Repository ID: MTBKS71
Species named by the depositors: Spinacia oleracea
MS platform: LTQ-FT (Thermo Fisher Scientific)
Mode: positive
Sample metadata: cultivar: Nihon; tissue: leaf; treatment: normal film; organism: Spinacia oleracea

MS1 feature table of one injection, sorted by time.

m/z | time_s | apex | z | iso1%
487.281 | 2246 | 8.2e3 | - | -
525.247 | 2246 | 8.1e3 | - | -
368.571 | 2246 | 7.6e3 | - | -
990.602 | 2248 | 2.2e4 | - | -
469.280 | 2248 | 2.0e4 | 1 | 17
836.402 | 2248 | 9.9e3 | 1 | 64
509.273 | 2248 | 9.1e3 | - | -
546.328 | 2248 | 8.6e3 | - | -
552.834 | 2250 | 1.1e4 | - | -
502.576 | 2250 | 8.4e3 | - | -
552.849 | 2252 | 1.4e4 | - | -
921.403 | 2252 | 1.1e4 | - | -
378.030 | 2252 | 8.5e3 | - | -
308.001 | 2254 | 1.6e4 | - | -
789.778 | 2254 | 1.6e4 | - | -
614.273 | 2254 | 1.5e4 | - | -
502.586 | 2254 | 1.0e4 | - | -
425.271 | 2254 | 8.0e3 | - | -
691.044 | 2255 | 1.6e4 | - | -
789.760 | 2255 | 1.3e4 | - | -
552.842 | 2255 | 9.3e3 | - | -
460.706 | 2255 | 8.9e3 | - | -
425.267 | 2255 | 8.2e3 | - | -
614.264 | 2257 | 1.5e4 | - | -
541.282 | 2259 | 2.8e4 | - | -
615.405 | 2259 | 2.5e4 | 1 | 50
426.262 | 2259 | 9.3e3 | - | -
308.001 | 2260 | 1.6e4 | 1 | 22
551.353 | 2262 | 1.6e4 | - | -
253.086 | 2262 | 1.0e4 | - | -
425.277 | 2262 | 9.7e3 | - | -
691.046 | 2269 | 1.5e4 | - | -
552.842 | 2269 | 1.1e4 | - | -
502.585 | 2269 | 8.5e3 | - | -
807.382 | 2271 | 2.0e4 | 1 | 48
253.086 | 2271 | 9.3e3 | - | -
308.001 | 2273 | 1.9e4 | - | -
691.057 | 2273 | 1.7e4 | - | -
309.998 | 2273 | 1.6e4 | - | -
378.030 | 2273 | 8.3e3 | - | -
350.117 | 2275 | 2.8e4 | - | -
236.184 | 2275 | 2.3e4 | 1 | 8
614.276 | 2275 | 1.5e4 | - | -
789.774 | 2276 | 1.3e4 | - | -
394.898 | 2276 | 1.1e4 | - | -
425.273 | 2276 | 1.0e4 | - | -
460.710 | 2276 | 9.2e3 | - | -
470.358 | 2280 | 7.7e3 | - | -
552.850 | 2281 | 1.4e4 | - | -
502.592 | 2281 | 9.8e3 | - | -
1084.554 | 2281 | 7.7e3 | 1 | 83
951.550 | 2283 | 2.0e4 | 1 | 59
394.890 | 2283 | 1.1e4 | - | -
425.265 | 2283 | 9.6e3 | - | -
1048.055 | 2283 | 8.0e3 | 2 | 92
460.704 | 2283 | 7.6e3 | - | -
309.998 | 2285 | 1.5e4 | - | -
394.906 | 2285 | 1.0e4 | - | -
677.376 | 2285 | 7.9e3 | - | -
691.078 | 2286 | 1.8e4 | - | -
614.293 | 2286 | 1.6e4 | - | -
394.909 | 2286 | 8.1e3 | - | -
614.313 | 2286 | 7.9e3 | - | -
304.640 | 2286 | 7.6e3 | - | -
403.139 | 2288 | 7.6e3 | - | -
789.790 | 2290 | 1.5e4 | - | -
394.901 | 2290 | 1.3e4 | - | -
368.574 | 2290 | 8.2e3 | - | -
1104.708 | 2290 | 8.2e3 | - | -
1086.088 | 2290 | 7.9e3 | - | -
1073.842 | 2292 | 2.6e4 | 2 | 66
1073.591 | 2292 | 2.5e4 | 2 | 86
1431.120 | 2292 | 1.1e4 | 3 | 140
1432.121 | 2292 | 1.1e4 | - | -
1086.336 | 2292 | 9.0e3 | - | -
435.251 | 2292 | 8.8e3 | - | -
236.184 | 2293 | 2.5e4 | - | -
614.284 | 2293 | 1.9e4 | - | -
552.858 | 2293 | 1.7e4 | - | -
502.599 | 2293 | 1.3e4 | - | -
425.278 | 2293 | 1.2e4 | - | -
1105.692 | 2293 | 1.2e4 | - | -
921.418 | 2293 | 1.1e4 | - | -
460.716 | 2293 | 1.1e4 | - | -
253.086 | 2293 | 1.0e4 | - | -
812.419 | 2295 | 1.4e4 | - | -
381.036 | 2295 | 1.1e4 | - | -
350.117 | 2297 | 2.5e4 | - | -
1105.713 | 2297 | 1.1e4 | - | -
1073.339 | 2297 | 9.3e3 | - | -
1085.833 | 2297 | 9.0e3 | - | -
541.282 | 2299 | 2.4e4 | - | -
789.818 | 2301 | 9.8e3 | - | -
502.611 | 2301 | 8.9e3 | - | -
551.854 | 2303 | 1.1e4 | - | -
696.418 | 2306 | 1.6e4 | 1 | 27
308.001 | 2306 | 1.5e4 | - | -
435.251 | 2306 | 1.2e4 | - | -
541.615 | 2306 | 9.3e3 | - | -
608.286 | 2310 | 9.7e3 | - | -
304.640 | 2310 | 7.8e3 | - | -
551.353 | 2312 | 1.8e4 | - | -
789.804 | 2315 | 1.6e4 | - | -
552.865 | 2315 | 1.5e4 | - | -
502.605 | 2315 | 1.1e4 | - | -
460.722 | 2315 | 1.1e4 | - | -
425.285 | 2315 | 9.3e3 | - | -
541.282 | 2319 | 2.6e4 | - | -
469.354 | 2322 | 2.5e4 | 1 | 35
921.447 | 2322 | 1.0e4 | - | -
425.295 | 2322 | 7.8e3 | - | -
394.920 | 2322 | 7.8e3 | - | -
614.320 | 2324 | 1.1e4 | - | -
552.882 | 2324 | 1.0e4 | - | -
382.030 | 2324 | 7.6e3 | - | -
614.302 | 2326 | 1.8e4 | - | -
691.089 | 2326 | 1.8e4 | - | -
394.911 | 2326 | 1.1e4 | - | -
539.600 | 2326 | 7.6e3 | - | -
308.001 | 2328 | 1.4e4 | - | -
350.117 | 2330 | 2.4e4 | - | -
620.365 | 2333 | 2.6e4 | 1 | 27
552.872 | 2335 | 1.6e4 | - | -
789.791 | 2335 | 1.2e4 | - | -
502.601 | 2335 | 9.5e3 | - | -
423.275 | 2335 | 8.9e3 | - | -
1105.695 | 2335 | 8.9e3 | - | -
452.278 | 2335 | 8.1e3 | - | -
236.184 | 2337 | 2.3e4 | - | -
309.998 | 2337 | 1.6e4 | - | -
502.612 | 2337 | 1.1e4 | - | -
460.726 | 2337 | 9.2e3 | - | -
552.864 | 2339 | 1.4e4 | - | -
921.434 | 2339 | 1.0e4 | - | -
520.268 | 2339 | 1.0e4 | - | -
253.087 | 2339 | 7.6e3 | - | -
691.065 | 2341 | 1.2e4 | - | -
425.279 | 2341 | 8.4e3 | - | -
691.042 | 2341 | 8.3e3 | - | -
1141.661 | 2343 | 1.0e4 | - | -
490.294 | 2343 | 8.2e3 | - | -
541.282 | 2344 | 2.5e4 | - | -
809.397 | 2344 | 2.0e4 | - | -
518.314 | 2344 | 1.1e4 | - | -
1126.603 | 2344 | 1.1e4 | 1 | 79
425.295 | 2344 | 9.2e3 | - | -
812.420 | 2346 | 1.2e4 | - | -
381.036 | 2346 | 1.1e4 | - | -
502.609 | 2348 | 1.0e4 | - | -
696.418 | 2351 | 2.8e4 | 1 | 30
236.184 | 2351 | 2.4e4 | - | -
691.116 | 2351 | 1.8e4 | - | -
614.327 | 2351 | 1.8e4 | - | -
552.899 | 2351 | 1.4e4 | - | -
394.930 | 2351 | 1.0e4 | - | -
502.637 | 2351 | 1.0e4 | - | -
1105.759 | 2351 | 1.0e4 | - | -
425.309 | 2351 | 1.0e4 | - | -
460.751 | 2351 | 8.8e3 | - | -
517.338 | 2351 | 8.2e3 | 1 | 31
309.998 | 2353 | 1.3e4 | - | -
366.337 | 2353 | 8.8e3 | - | -
552.893 | 2355 | 9.4e3 | - | -
921.466 | 2355 | 8.5e3 | - | -
394.924 | 2355 | 8.1e3 | - | -
729.495 | 2357 | 1.2e4 | 1 | 50
541.616 | 2359 | 1.0e4 | - | -
691.099 | 2360 | 1.7e4 | - | -
394.920 | 2360 | 9.9e3 | - | -
502.624 | 2360 | 9.8e3 | - | -
368.592 | 2360 | 8.0e3 | - | -
765.536 | 2360 | 7.6e3 | - | -
308.001 | 2362 | 1.8e4 | - | -
552.853 | 2362 | 9.3e3 | - | -
1049.815 | 2364 | 2.0e4 | 2 | 76
1049.564 | 2364 | 1.7e4 | 1 | 42
1211.615 | 2364 | 1.3e4 | 1 | 60
585.328 | 2364 | 1.3e4 | - | -
845.543 | 2364 | 1.3e4 | - | -
748.509 | 2364 | 1.3e4 | 1 | 37
625.321 | 2364 | 1.0e4 | - | -
1111.584 | 2364 | 1.0e4 | 2 | 105
1105.734 | 2366 | 9.9e3 | - | -
425.293 | 2366 | 9.6e3 | - | -
789.823 | 2368 | 1.3e4 | - | -
394.919 | 2368 | 9.0e3 | - | -
309.998 | 2369 | 1.6e4 | - | -
747.506 | 2371 | 2.6e4 | - | -
1050.065 | 2371 | 1.8e4 | - | -
691.078 | 2371 | 1.7e4 | - | -
614.293 | 2371 | 1.7e4 | - | -
789.807 | 2371 | 1.5e4 | - | -
552.866 | 2371 | 1.5e4 | - | -
460.724 | 2371 | 1.1e4 | - | -
425.284 | 2371 | 1.0e4 | - | -
368.581 | 2371 | 8.1e3 | - | -
541.282 | 2373 | 2.7e4 | - | -
691.088 | 2373 | 2.0e4 | - | -
614.302 | 2373 | 2.0e4 | - | -
552.873 | 2373 | 1.5e4 | - | -
